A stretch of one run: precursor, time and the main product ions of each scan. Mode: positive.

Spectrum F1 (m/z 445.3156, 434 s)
M/Z Height
445.312 1.000
419.175 0.047
326.278 0.049
325.274 0.118
183.137 0.047

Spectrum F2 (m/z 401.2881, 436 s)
M/Z Height
401.286 1.000
399.312 0.040
399.176 0.326
319.220 0.040
142.937 0.155

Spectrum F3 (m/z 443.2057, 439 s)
M/Z Height
443.204 1.000
437.186 0.038
363.251 0.062
340.318 0.033
325.277 0.035
319.211 0.028
195.059 0.096
142.938 0.209

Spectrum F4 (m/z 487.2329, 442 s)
M/Z Height
487.230 1.000
437.185 0.095
421.177 0.037
420.173 0.069
419.177 0.242
407.271 0.051
402.172 0.036
401.167 0.166
384.154 0.052
383.156 0.105
367.275 0.040
365.145 0.102
195.058 0.042
142.938 0.048

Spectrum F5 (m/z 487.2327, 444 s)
M/Z Height
487.230 1.000
437.188 0.123
420.180 0.068
419.175 0.293
407.274 0.052
402.162 0.036
401.164 0.105
383.267 0.044
383.155 0.120
367.282 0.097
366.152 0.038
365.144 0.101
319.217 0.029
142.938 0.107

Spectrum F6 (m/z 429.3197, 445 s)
M/Z Height
429.316 1.000
327.308 0.071
326.303 0.391
111.047 0.034

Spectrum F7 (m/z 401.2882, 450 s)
M/Z Height
401.286 0.140
298.300 0.031
297.297 0.256
296.295 1.000
282.249 0.031
281.247 0.115

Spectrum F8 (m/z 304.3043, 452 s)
M/Z Height
304.301 0.502
213.240 0.116
212.238 1.000
91.056 0.224

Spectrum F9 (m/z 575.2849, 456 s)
M/Z Height
575.282 1.000
529.320 0.034
495.332 0.052
456.327 0.029
455.334 0.081
239.088 0.030
133.085 0.055

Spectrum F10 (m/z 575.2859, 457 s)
M/Z Height
575.284 1.000
573.415 0.043
529.313 0.058
495.326 0.060
455.331 0.113

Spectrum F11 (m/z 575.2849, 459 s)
M/Z Height
575.284 1.000
573.400 0.025
529.817 0.028
529.321 0.044
495.319 0.048
456.337 0.019
455.337 0.117
166.092 0.023
142.938 0.020

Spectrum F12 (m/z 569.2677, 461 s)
M/Z Height
569.265 1.000
567.339 0.071
566.833 0.074
566.331 0.079
491.312 0.069
490.312 0.195
489.310 0.490
445.285 0.222
407.203 0.055
401.256 0.106
277.099 0.086
251.075 0.064
233.071 0.181
189.044 0.110

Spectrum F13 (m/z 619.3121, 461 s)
M/Z Height
619.311 1.000
617.368 0.005
573.349 0.006
539.353 0.010
500.365 0.026
499.361 0.065
239.082 0.006
142.937 0.008

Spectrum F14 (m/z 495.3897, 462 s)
M/Z Height
493.312 1.000
401.162 0.063
383.155 0.055
281.292 0.093
184.074 0.132

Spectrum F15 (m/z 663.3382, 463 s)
M/Z Height
663.336 1.000
661.451 0.013
544.392 0.023
543.387 0.064
495.257 0.011
451.229 0.022
407.203 0.014
291.233 0.011
221.143 0.013
188.104 0.012
177.112 0.016
144.076 0.014
133.086 0.020
121.066 0.012

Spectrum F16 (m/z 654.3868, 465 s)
M/Z Height
654.382 1.000
652.710 0.049
652.378 0.127
652.049 0.077
577.363 0.095
561.398 0.123
495.256 0.086
451.225 0.096
407.202 0.055
363.182 0.046
188.100 0.042
177.113 0.088
144.075 0.081
133.087 0.093

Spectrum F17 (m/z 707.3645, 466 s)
M/Z Height
707.361 1.000
705.421 0.062
607.426 0.008
606.440 0.010
605.414 0.014
595.686 0.012
595.350 0.019
593.681 0.009
593.342 0.007
588.413 0.007
587.413 0.029
298.306 0.006
177.112 0.009
133.085 0.013

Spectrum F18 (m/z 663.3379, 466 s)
M/Z Height
663.335 1.000
661.439 0.036
661.387 0.065
639.715 0.018
549.653 0.027
544.385 0.047
543.389 0.059
247.206 0.025
227.195 0.019
177.112 0.041
165.090 0.016
147.080 0.017
144.075 0.017
133.086 0.030

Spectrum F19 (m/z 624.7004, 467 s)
M/Z Height
624.698 1.000
623.026 0.108
622.693 0.119
595.324 0.038
578.365 0.041
495.254 0.036
451.231 0.102
407.197 0.068
363.175 0.054
291.228 0.045
247.204 0.068
177.111 0.065
144.077 0.062
133.085 0.110

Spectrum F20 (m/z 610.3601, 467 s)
M/Z Height
610.357 1.000
608.685 0.080
608.349 0.193
608.015 0.117
583.304 0.038
569.297 0.039
495.254 0.049
451.229 0.067
407.203 0.064
247.203 0.085
177.112 0.089
166.086 0.053
144.075 0.064
133.085 0.106

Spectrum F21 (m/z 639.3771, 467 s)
M/Z Height
639.372 0.960
637.706 0.124
637.369 0.136
562.397 0.215
561.396 1.000
495.254 0.062
451.229 0.088
407.200 0.070
363.174 0.059
188.099 0.065
177.111 0.078
166.085 0.070
144.077 0.098
133.085 0.120

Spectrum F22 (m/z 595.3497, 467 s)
M/Z Height
595.347 1.000
593.675 0.246
593.344 0.173
517.374 0.100
495.254 0.071
452.239 0.041
451.232 0.113
407.200 0.077
291.232 0.057
247.205 0.125
177.112 0.077
166.090 0.048
146.095 0.040
133.087 0.059

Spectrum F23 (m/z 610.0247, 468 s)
M/Z Height
610.024 1.000
608.350 0.159
608.015 0.182
607.867 0.070
607.356 0.123
607.315 0.061
495.254 0.066
451.232 0.099
407.200 0.089
291.233 0.090
247.204 0.110
184.073 0.058
177.112 0.070
144.076 0.150

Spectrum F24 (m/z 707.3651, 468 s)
M/Z Height
707.361 1.000
705.420 0.486
704.534 0.019
607.427 0.038
596.011 0.020
595.692 0.027
587.415 0.049
580.661 0.024
177.114 0.041

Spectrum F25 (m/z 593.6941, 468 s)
M/Z Height
591.412 0.337
517.375 0.431
495.254 0.343
451.231 0.563
407.205 0.559
291.232 0.332
247.205 1.000
243.127 0.312
188.105 0.354
177.113 0.394
166.090 0.547
147.079 0.368
144.077 0.422
133.085 0.563

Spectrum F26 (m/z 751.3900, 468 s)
M/Z Height
751.388 0.877
749.747 0.024
749.447 1.000
749.297 0.026
706.897 0.025
706.393 0.022
650.449 0.022
631.436 0.023
133.084 0.030

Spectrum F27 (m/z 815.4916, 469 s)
M/Z Height
815.491 1.000
813.513 0.024
812.987 0.019
495.256 0.034
451.234 0.035
407.201 0.039
291.233 0.034
247.206 0.041
210.116 0.019
188.102 0.021
177.114 0.036
144.077 0.055
133.086 0.053
131.073 0.031

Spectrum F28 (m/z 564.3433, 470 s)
M/Z Height
495.256 0.847
463.246 0.386
451.229 0.892
419.227 0.419
407.203 0.774
363.167 0.364
287.147 0.369
247.203 0.616
227.198 0.384
177.112 0.355
166.090 0.624
144.077 1.000
133.085 0.739
121.065 0.432

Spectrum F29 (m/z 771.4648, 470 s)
M/Z Height
771.461 1.000
769.472 0.025
768.453 0.018
495.253 0.032
451.230 0.031
407.200 0.035
291.229 0.019
247.204 0.047
232.127 0.020
188.103 0.029
177.112 0.031
166.088 0.033
144.077 0.029
133.086 0.045

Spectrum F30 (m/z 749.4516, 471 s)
M/Z Height
749.447 1.000
747.456 0.014
746.946 0.021
746.440 0.020
495.253 0.015
451.235 0.023
291.231 0.030
247.205 0.033
188.102 0.019
177.113 0.033
166.090 0.021
144.075 0.024
133.086 0.043
121.064 0.015

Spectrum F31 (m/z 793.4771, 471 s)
M/Z Height
793.473 1.000
791.480 0.021
790.970 0.042
790.454 0.028
495.253 0.029
451.227 0.044
407.205 0.029
291.233 0.042
247.203 0.057
210.116 0.025
188.102 0.022
177.110 0.060
144.075 0.028
133.085 0.047

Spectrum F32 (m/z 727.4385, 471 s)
M/Z Height
727.434 1.000
725.439 0.019
724.937 0.021
724.478 0.018
724.424 0.014
495.254 0.015
407.202 0.012
291.229 0.031
247.203 0.038
177.112 0.022
166.088 0.019
144.077 0.035
133.087 0.038
121.064 0.015

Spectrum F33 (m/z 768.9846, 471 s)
M/Z Height
495.254 0.733
451.229 0.378
407.202 0.666
291.231 0.590
289.190 0.288
247.205 0.692
188.102 0.467
177.111 0.705
166.088 0.470
165.093 0.304
149.095 0.267
147.081 0.365
144.076 0.724
133.087 1.000

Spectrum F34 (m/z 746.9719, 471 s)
M/Z Height
649.450 0.377
495.254 0.214
451.229 0.400
407.207 0.413
291.230 1.000
248.206 0.240
247.204 0.740
221.137 0.274
188.102 0.474
177.111 0.794
166.088 0.411
165.091 0.295
144.076 0.839
133.086 0.594

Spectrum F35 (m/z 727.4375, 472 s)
M/Z Height
727.434 1.000
725.439 0.018
724.938 0.014
724.431 0.020
451.231 0.028
407.204 0.020
291.229 0.026
247.205 0.039
188.102 0.020
177.111 0.033
166.088 0.022
165.093 0.012
144.077 0.027
133.086 0.033

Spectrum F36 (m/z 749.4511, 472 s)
M/Z Height
749.447 1.000
746.935 0.025
649.447 0.022
495.254 0.017
451.227 0.029
407.202 0.023
291.229 0.025
247.204 0.030
210.117 0.015
177.111 0.044
166.089 0.019
144.077 0.031
133.086 0.031
121.067 0.015

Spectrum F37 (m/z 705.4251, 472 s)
M/Z Height
705.421 1.000
702.914 0.018
702.407 0.020
495.251 0.012
452.241 0.010
451.227 0.027
407.203 0.018
291.230 0.029
247.203 0.026
221.137 0.011
177.112 0.021
166.091 0.016
144.076 0.020
133.085 0.027

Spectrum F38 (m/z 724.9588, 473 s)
M/Z Height
495.255 0.347
451.228 0.549
407.200 0.508
291.230 0.500
248.210 0.243
247.203 0.705
221.138 0.332
193.117 0.262
177.112 0.935
166.089 0.372
147.080 0.312
144.076 0.522
133.087 1.000
121.066 0.299

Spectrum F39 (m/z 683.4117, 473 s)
M/Z Height
683.408 1.000
681.415 0.018
680.902 0.021
680.399 0.014
605.421 0.021
451.227 0.019
407.201 0.020
291.232 0.018
248.209 0.013
247.204 0.029
177.113 0.025
144.077 0.018
133.086 0.014
121.063 0.015

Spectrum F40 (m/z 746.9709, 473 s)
M/Z Height
649.447 0.311
451.224 0.311
363.174 0.283
291.232 0.662
247.206 1.000
232.128 0.328
221.136 0.309
188.105 0.336
177.112 0.510
166.090 0.493
165.091 0.302
144.076 0.358
133.084 0.611
121.066 0.442

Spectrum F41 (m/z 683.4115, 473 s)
M/Z Height
683.409 1.000
681.412 0.024
680.895 0.016
680.463 0.015
680.395 0.021
495.253 0.019
451.227 0.024
407.201 0.021
291.228 0.026
247.203 0.025
177.113 0.023
166.090 0.014
144.077 0.028
133.086 0.036

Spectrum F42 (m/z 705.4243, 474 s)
M/Z Height
705.422 1.000
703.416 0.014
702.411 0.026
701.395 0.015
495.248 0.018
451.231 0.025
407.205 0.027
292.233 0.019
291.230 0.034
247.204 0.040
221.137 0.027
177.113 0.020
144.076 0.029
133.085 0.038

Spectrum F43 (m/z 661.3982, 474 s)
M/Z Height
661.395 1.000
659.393 0.011
658.884 0.022
658.383 0.029
618.342 0.011
451.222 0.011
407.202 0.014
291.232 0.015
247.204 0.023
177.113 0.021
166.089 0.017
165.091 0.011
144.077 0.016
133.087 0.029

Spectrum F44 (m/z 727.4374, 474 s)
M/Z Height
727.434 1.000
725.445 0.021
724.481 0.022
649.447 0.023
495.254 0.019
451.231 0.021
375.205 0.023
247.201 0.032
177.113 0.026
166.091 0.025
147.082 0.022
144.076 0.039
133.086 0.030
121.064 0.018

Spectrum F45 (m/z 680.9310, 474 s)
M/Z Height
678.367 0.318
677.365 0.246
611.329 0.224
495.250 0.363
451.231 0.605
407.200 0.404
363.177 0.245
291.232 0.433
247.204 1.000
188.101 0.236
177.111 0.679
166.089 0.272
144.076 0.544
133.086 0.706

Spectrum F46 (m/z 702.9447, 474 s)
M/Z Height
495.260 0.720
452.237 0.441
451.226 0.493
407.202 1.000
363.172 0.418
311.191 0.368
291.230 0.516
247.203 0.907
210.114 0.436
188.105 0.479
177.112 0.909
165.088 0.759
144.077 0.748
133.086 0.638

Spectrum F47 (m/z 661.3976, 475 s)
M/Z Height
661.395 1.000
659.389 0.019
658.889 0.019
658.388 0.019
495.259 0.012
451.229 0.015
407.204 0.014
291.233 0.014
248.207 0.010
247.205 0.024
177.109 0.016
165.091 0.011
144.076 0.013
133.087 0.017

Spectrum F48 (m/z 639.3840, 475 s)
M/Z Height
639.382 1.000
637.432 0.016
637.380 0.018
636.875 0.015
636.430 0.016
636.374 0.018
451.229 0.020
407.203 0.013
291.231 0.023
247.205 0.032
177.113 0.017
166.088 0.017
144.076 0.014
133.086 0.025

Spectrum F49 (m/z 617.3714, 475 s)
M/Z Height
617.369 1.000
615.366 0.019
614.861 0.031
614.360 0.025
495.254 0.030
451.232 0.026
407.202 0.021
291.230 0.019
247.203 0.037
177.111 0.027
166.090 0.022
144.076 0.020
133.085 0.022
121.065 0.016

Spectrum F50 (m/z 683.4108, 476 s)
M/Z Height
683.407 1.000
681.413 0.032
680.899 0.018
680.471 0.020
680.390 0.023
605.418 0.019
495.252 0.018
451.226 0.034
407.205 0.020
247.204 0.027
177.112 0.026
166.089 0.031
133.086 0.031
121.066 0.019

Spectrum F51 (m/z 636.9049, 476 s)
M/Z Height
635.355 0.338
634.345 0.432
633.348 0.334
495.252 0.562
451.227 0.794
407.204 0.893
363.176 0.301
291.229 0.538
247.205 1.000
188.104 0.353
177.112 0.906
165.088 0.334
144.076 0.616
133.086 0.802

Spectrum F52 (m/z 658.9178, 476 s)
M/Z Height
495.251 0.275
452.226 0.227
407.200 0.494
363.174 0.295
291.232 0.491
287.145 0.267
247.205 0.491
210.113 0.417
188.103 0.504
178.115 0.234
177.110 0.298
166.089 0.496
144.077 1.000
133.086 0.696

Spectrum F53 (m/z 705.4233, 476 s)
M/Z Height
705.420 1.000
703.419 0.066
702.908 0.025
702.411 0.040
639.391 0.027
605.422 0.035
451.228 0.029
291.232 0.036
247.204 0.038
227.201 0.105
177.112 0.053
165.091 0.030
133.088 0.031
121.066 0.026

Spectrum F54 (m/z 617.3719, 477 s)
M/Z Height
617.369 1.000
615.370 0.019
614.860 0.023
614.357 0.022
495.257 0.014
451.229 0.018
247.203 0.017
221.137 0.013
177.110 0.019
166.090 0.015
147.080 0.015
144.077 0.028
133.085 0.034
121.065 0.018

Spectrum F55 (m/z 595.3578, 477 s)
M/Z Height
595.354 1.000
593.356 0.034
592.848 0.018
592.408 0.024
592.343 0.027
552.302 0.014
495.255 0.013
451.230 0.023
419.227 0.019
407.202 0.022
291.232 0.013
166.091 0.013
144.075 0.020
133.086 0.017

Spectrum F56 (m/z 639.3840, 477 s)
M/Z Height
639.382 1.000
637.384 0.025
636.880 0.034
636.431 0.035
636.371 0.021
495.251 0.018
451.231 0.028
375.201 0.018
291.228 0.032
247.207 0.029
227.202 0.017
188.101 0.023
144.077 0.044
121.066 0.018

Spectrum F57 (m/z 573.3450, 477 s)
M/Z Height
573.343 1.000
571.343 0.020
570.832 0.031
570.333 0.023
495.256 0.018
451.229 0.018
407.205 0.021
247.202 0.023
218.116 0.016
199.091 0.017
177.112 0.028
147.079 0.018
133.086 0.029
121.064 0.019

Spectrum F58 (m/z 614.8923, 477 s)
M/Z Height
613.365 0.588
574.319 0.327
507.272 0.304
495.255 0.487
451.226 0.660
407.202 0.401
291.228 0.306
247.205 1.000
177.111 0.472
166.089 0.365
165.089 0.361
144.077 0.530
133.087 0.764
121.066 0.260

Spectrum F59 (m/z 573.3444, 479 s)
M/Z Height
573.341 1.000
571.332 0.040
570.840 0.031
570.328 0.031
495.257 0.017
451.227 0.017
407.199 0.023
291.230 0.024
247.203 0.023
177.113 0.016
147.081 0.019
144.076 0.018
133.086 0.022
121.067 0.024

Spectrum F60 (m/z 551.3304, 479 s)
M/Z Height
551.329 1.000
549.328 0.029
548.816 0.033
548.376 0.013
548.315 0.026
495.258 0.025
451.227 0.025
407.205 0.030
375.201 0.018
315.177 0.014
247.206 0.027
177.111 0.014
144.077 0.021
133.086 0.019

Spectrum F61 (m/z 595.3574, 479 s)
M/Z Height
595.355 1.000
593.368 0.064
592.849 0.058
495.252 0.040
451.225 0.043
292.241 0.028
247.204 0.053
243.125 0.042
227.200 0.375
221.133 0.032
188.103 0.031
177.110 0.045
166.089 0.026
133.088 0.037

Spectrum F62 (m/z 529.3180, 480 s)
M/Z Height
529.316 1.000
527.319 0.021
526.809 0.058
526.311 0.028
466.244 0.019
451.227 0.038
419.215 0.018
407.206 0.028
363.171 0.021
287.148 0.019
247.204 0.036
177.111 0.018
166.090 0.024
144.076 0.029

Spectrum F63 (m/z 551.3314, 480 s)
M/Z Height
551.329 1.000
549.818 0.025
549.332 0.037
548.822 0.047
548.315 0.045
451.225 0.023
407.208 0.028
291.234 0.028
287.148 0.030
247.203 0.040
228.200 0.051
227.200 0.349
166.092 0.024
133.084 0.031

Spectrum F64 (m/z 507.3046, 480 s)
M/Z Height
507.303 1.000
505.304 0.026
504.799 0.069
504.355 0.022
504.293 0.041
451.224 0.023
433.193 0.029
415.181 0.040
407.203 0.026
363.182 0.023
331.170 0.025
247.204 0.025
199.091 0.028
133.084 0.022

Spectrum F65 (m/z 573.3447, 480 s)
M/Z Height
573.341 0.652
571.339 0.024
571.002 0.042
570.840 0.029
570.340 0.036
375.197 0.075
247.201 0.025
228.203 0.345
227.200 1.000
177.110 0.029
147.080 0.031
133.087 0.059

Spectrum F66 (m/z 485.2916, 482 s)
M/Z Height
485.289 1.000
483.283 0.033
482.781 0.038
482.278 0.056
479.246 0.025
463.255 0.023
451.236 0.026
375.200 0.028
347.177 0.024
331.174 0.025
271.148 0.030
247.206 0.039
199.095 0.030
177.114 0.025

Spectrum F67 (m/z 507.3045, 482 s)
M/Z Height
507.303 1.000
505.309 0.053
504.797 0.053
504.288 0.049
451.225 0.041
433.186 0.045
415.180 0.043
331.168 0.053
247.202 0.046
228.203 0.079
227.200 0.389
177.112 0.032
144.079 0.036
133.085 0.051

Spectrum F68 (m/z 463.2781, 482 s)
M/Z Height
463.276 1.000
460.770 0.081
460.269 0.059
451.199 0.045
433.191 0.086
415.181 0.049
407.202 0.037
397.174 0.049
247.208 0.048
243.118 0.034
227.199 0.092
199.093 0.035
177.109 0.036
155.068 0.036

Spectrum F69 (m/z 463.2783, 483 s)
M/Z Height
463.276 1.000
460.768 0.050
460.264 0.061
451.219 0.056
433.193 0.064
397.169 0.072
379.158 0.054
355.341 0.039
287.148 0.042
271.151 0.040
243.120 0.035
227.200 0.228
200.101 0.045
199.094 0.064

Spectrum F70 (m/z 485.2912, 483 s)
M/Z Height
485.288 1.000
482.782 0.057
482.281 0.044
481.259 0.046
479.248 0.038
407.208 0.033
331.177 0.048
310.308 0.043
287.144 0.072
271.159 0.038
247.208 0.034
229.204 0.049
228.201 0.085
227.200 0.237

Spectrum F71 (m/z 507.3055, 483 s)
M/Z Height
505.301 0.098
504.792 0.075
495.256 0.074
415.181 0.078
381.182 0.076
379.152 0.080
282.276 0.301
247.203 0.078
243.119 0.086
228.202 0.134
227.199 1.000
200.100 0.095
155.068 0.107
133.087 0.083

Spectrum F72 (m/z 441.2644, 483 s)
M/Z Height
441.263 1.000
439.257 0.087
438.757 0.159
419.227 0.090
375.198 0.084
271.153 0.068
227.198 0.128
199.099 0.109
145.017 0.074

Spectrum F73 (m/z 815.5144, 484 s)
M/Z Height
815.512 1.000
495.250 0.009
248.215 0.009
133.086 0.010

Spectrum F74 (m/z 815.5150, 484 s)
M/Z Height
815.511 1.000
133.087 0.010

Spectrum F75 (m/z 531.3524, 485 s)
M/Z Height
531.348 1.000
529.812 0.224
529.314 0.393
133.086 0.026
121.063 0.027

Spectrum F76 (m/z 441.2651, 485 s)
M/Z Height
441.260 1.000
438.762 0.202
416.734 0.204
331.172 0.213
310.307 0.204
294.310 0.224
243.121 0.257
227.199 0.340

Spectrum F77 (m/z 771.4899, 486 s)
M/Z Height
771.485 1.000
133.086 0.005

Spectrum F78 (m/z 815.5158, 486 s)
M/Z Height
815.510 1.000
133.086 0.016

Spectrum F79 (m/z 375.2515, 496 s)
M/Z Height
375.250 1.000
373.350 0.010
372.349 0.014
311.315 0.010
289.142 0.010
285.269 0.040
284.265 0.221
283.263 0.131
249.111 0.039

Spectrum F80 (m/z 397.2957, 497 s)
M/Z Height
377.235 0.022
335.339 0.031
311.313 0.136
310.309 1.000
309.275 0.031
291.232 0.023
283.262 0.041
251.074 0.027
247.205 0.045
207.058 0.022
189.042 0.032
165.091 0.065
147.077 0.030
121.065 0.092

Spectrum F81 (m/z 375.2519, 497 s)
M/Z Height
375.249 1.000
373.352 0.012
312.310 0.011
285.272 0.030
284.264 0.178
283.261 0.130
282.269 0.012
249.109 0.029

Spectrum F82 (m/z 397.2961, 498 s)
M/Z Height
377.733 0.063
377.237 0.048
336.326 0.052
321.126 0.039
311.310 0.193
310.309 0.991
309.277 1.000
283.262 0.048
247.202 0.049
233.069 0.061
165.092 0.079
135.114 0.042
121.063 0.096
109.103 0.054

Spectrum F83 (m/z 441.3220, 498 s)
M/Z Height
397.163 0.415
310.306 0.536
247.202 0.719
165.094 0.402
147.079 0.532
121.067 1.000

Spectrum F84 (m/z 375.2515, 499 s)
M/Z Height
375.250 1.000
373.350 0.033
355.733 0.026
355.221 0.036
331.211 0.033
285.267 0.075
284.265 0.299
283.263 0.165
249.109 0.057
233.069 0.122
207.051 0.060
189.041 0.042
145.018 0.052

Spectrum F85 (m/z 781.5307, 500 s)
M/Z Height
781.526 1.000
779.483 0.055

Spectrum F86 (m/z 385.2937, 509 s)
M/Z Height
385.292 1.000
325.326 0.052
324.325 0.158
298.280 0.016
297.278 0.102

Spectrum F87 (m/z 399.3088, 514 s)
M/Z Height
399.309 1.000
397.286 0.014
357.348 0.016
340.350 0.031
324.323 0.023
311.282 0.018
310.281 0.174
309.278 0.514
296.330 0.072
296.298 0.071
135.117 0.015
131.082 0.023
109.099 0.014
99.046 0.016

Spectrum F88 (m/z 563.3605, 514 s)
M/Z Height
563.359 1.000
561.396 0.389
560.855 0.023
378.221 0.019
377.219 0.030
333.186 0.024
282.280 0.030
177.108 0.024
147.084 0.017
144.076 0.035
133.087 0.028

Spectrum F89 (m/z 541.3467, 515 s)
M/Z Height
541.344 1.000
538.839 0.022
538.343 0.022
377.213 0.021
333.187 0.020
329.206 0.015
289.166 0.016
221.140 0.012
177.111 0.032
166.087 0.018
144.076 0.026
133.086 0.022

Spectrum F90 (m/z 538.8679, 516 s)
M/Z Height
536.478 0.196
459.359 0.067
458.354 0.260
457.349 1.000
377.206 0.075
333.188 0.053
324.334 0.043
323.340 0.096
289.161 0.042
188.102 0.069
177.110 0.057
166.089 0.052
144.076 0.073
133.085 0.081

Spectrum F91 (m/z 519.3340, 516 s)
M/Z Height
519.331 1.000
517.370 0.228
517.262 0.054
516.819 0.022
516.322 0.033
516.266 0.063
421.223 0.012
413.294 0.012
396.308 0.015
377.209 0.016
333.188 0.018
289.162 0.013
177.111 0.014
166.093 0.021

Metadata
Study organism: Homo sapiens
Mass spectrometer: maXis
Health: no asthma
Material: child mattress dust
Dataset: Mattress Dust
Keywords: asthma
